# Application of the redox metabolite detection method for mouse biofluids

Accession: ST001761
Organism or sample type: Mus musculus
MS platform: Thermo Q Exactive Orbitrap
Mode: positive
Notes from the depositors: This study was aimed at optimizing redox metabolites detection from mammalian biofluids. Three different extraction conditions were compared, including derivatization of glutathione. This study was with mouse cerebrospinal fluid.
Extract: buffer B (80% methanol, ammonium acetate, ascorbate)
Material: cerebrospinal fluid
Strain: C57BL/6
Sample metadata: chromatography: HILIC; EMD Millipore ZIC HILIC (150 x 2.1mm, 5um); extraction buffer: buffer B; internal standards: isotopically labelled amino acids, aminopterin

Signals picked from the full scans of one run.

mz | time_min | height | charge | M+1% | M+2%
477.397 | 7.18 | 2.7e4 | - | - | -
277.237 | 7.18 | 2.3e4 | - | - | -
157.122 | 7.18 | 2.2e4 | - | - | -
239.128 | 7.18 | 2.0e4 | - | - | -
226.097 | 7.18 | 1.9e4 | - | - | -
457.157 | 7.18 | 1.8e4 | - | - | -
155.154 | 7.20 | 8.6e4 | - | - | -
168.149 | 7.20 | 2.5e4 | - | - | -
153.127 | 7.20 | 2.3e4 | - | - | -
294.263 | 7.20 | 2.3e4 | - | - | -
227.200 | 7.20 | 2.1e4 | - | - | -
337.143 | 7.20 | 2.0e4 | - | - | -
300.988 | 7.23 | 4.4e4 | - | - | -
253.975 | 7.23 | 2.6e4 | - | - | -
223.063 | 7.23 | 2.2e4 | - | - | -
328.977 | 7.23 | 2.2e4 | - | - | -
196.126 | 7.23 | 2.0e4 | - | - | -
145.099 | 7.25 | 4.6e4 | - | - | -
229.199 | 7.25 | 2.8e4 | - | - | -
156.102 | 7.25 | 2.4e4 | - | - | -
208.133 | 7.25 | 2.4e4 | - | - | -
242.029 | 7.28 | 2.7e4 | - | - | -
206.955 | 7.28 | 2.6e4 | - | - | -
416.214 | 7.28 | 2.5e4 | - | - | -
407.014 | 7.28 | 2.1e4 | - | - | -
74.060 | 7.28 | 2.0e4 | - | - | -
270.217 | 7.30 | 3.7e4 | - | - | -
142.969 | 7.30 | 3.1e4 | - | - | -
165.051 | 7.30 | 2.5e4 | - | - | -
111.117 | 7.30 | 2.2e4 | - | - | -
422.195 | 7.33 | 4.0e4 | - | - | -
360.977 | 7.33 | 3.1e4 | - | - | -
159.157 | 7.33 | 3.1e4 | - | - | -
166.972 | 7.33 | 2.9e4 | - | - | -
210.022 | 7.33 | 2.8e4 | - | - | -
378.357 | 7.33 | 2.7e4 | - | - | -
212.164 | 7.33 | 2.6e4 | - | - | -
382.979 | 7.33 | 2.3e4 | - | - | -
208.191 | 7.33 | 2.2e4 | - | - | -
205.137 | 7.33 | 2.2e4 | - | - | -
176.994 | 7.33 | 2.1e4 | - | - | -
236.113 | 7.33 | 2.1e4 | - | - | -
354.102 | 7.35 | 7.9e4 | - | - | -
257.026 | 7.35 | 5.6e4 | - | - | -
122.080 | 7.35 | 4.2e4 | - | - | -
122.088 | 7.35 | 3.8e4 | - | - | -
219.097 | 7.35 | 3.6e4 | - | - | -
226.000 | 7.35 | 3.1e4 | - | - | -
139.075 | 7.35 | 2.4e4 | - | - | -
142.134 | 7.35 | 2.4e4 | - | - | -
404.236 | 7.35 | 2.3e4 | - | - | -
124.089 | 7.38 | 3.7e4 | - | - | -
162.099 | 7.38 | 2.5e4 | - | - | -
349.087 | 7.38 | 2.3e4 | - | - | -
122.080 | 7.40 | 4.3e4 | - | - | -
364.022 | 7.40 | 3.3e4 | - | - | -
417.376 | 7.40 | 2.3e4 | - | - | -
169.086 | 7.40 | 2.1e4 | - | - | -
79.021 | 7.40 | 2.0e4 | - | - | -
143.040 | 7.43 | 3.4e4 | - | - | -
220.182 | 7.43 | 3.0e4 | - | - | -
125.096 | 7.43 | 2.8e4 | - | - | -
425.287 | 7.43 | 2.5e4 | - | - | -
376.085 | 7.43 | 2.5e4 | - | - | -
236.072 | 7.45 | 8.3e4 | - | - | -
226.045 | 7.45 | 2.7e4 | - | - | -
126.091 | 7.45 | 2.1e4 | - | - | -
136.112 | 7.45 | 2.1e4 | - | - | -
193.002 | 7.45 | 1.9e4 | - | - | -
90.091 | 7.48 | 6.6e4 | - | - | -
112.048 | 7.48 | 4.8e4 | - | - | -
121.087 | 7.48 | 4.4e4 | - | - | -
147.044 | 7.48 | 3.9e4 | - | - | -
621.439 | 7.48 | 3.6e4 | - | - | -
322.258 | 7.48 | 3.4e4 | - | - | -
557.246 | 7.48 | 3.2e4 | - | - | -
300.201 | 7.48 | 2.4e4 | - | - | -
278.247 | 7.48 | 2.4e4 | - | - | -
201.087 | 7.48 | 2.4e4 | - | - | -
270.315 | 7.48 | 2.4e4 | - | - | -
128.071 | 7.48 | 2.3e4 | - | - | -
273.253 | 7.48 | 2.2e4 | - | - | -
193.159 | 7.48 | 2.1e4 | - | - | -
156.150 | 7.48 | 2.1e4 | - | - | -
164.128 | 7.48 | 2.0e4 | - | - | -
166.086 | 7.48 | 2.0e4 | - | - | -
319.284 | 7.48 | 1.8e4 | - | - | -
103.956 | 7.48 | 1.7e4 | - | - | -
127.076 | 7.50 | 7.0e4 | - | - | -
123.044 | 7.50 | 5.6e4 | - | - | -
82.014 | 7.50 | 3.3e4 | - | - | -
119.049 | 7.50 | 2.9e4 | - | - | -
144.096 | 7.50 | 2.6e4 | - | - | -
91.054 | 7.50 | 2.6e4 | - | - | -
354.123 | 7.50 | 2.0e4 | - | - | -
201.160 | 7.50 | 1.7e4 | - | - | -
227.175 | 7.50 | 1.6e4 | - | - | -
156.074 | 7.53 | 7.0e4 | - | - | -
197.975 | 7.53 | 5.1e4 | - | - | -
258.054 | 7.53 | 3.7e4 | - | - | -
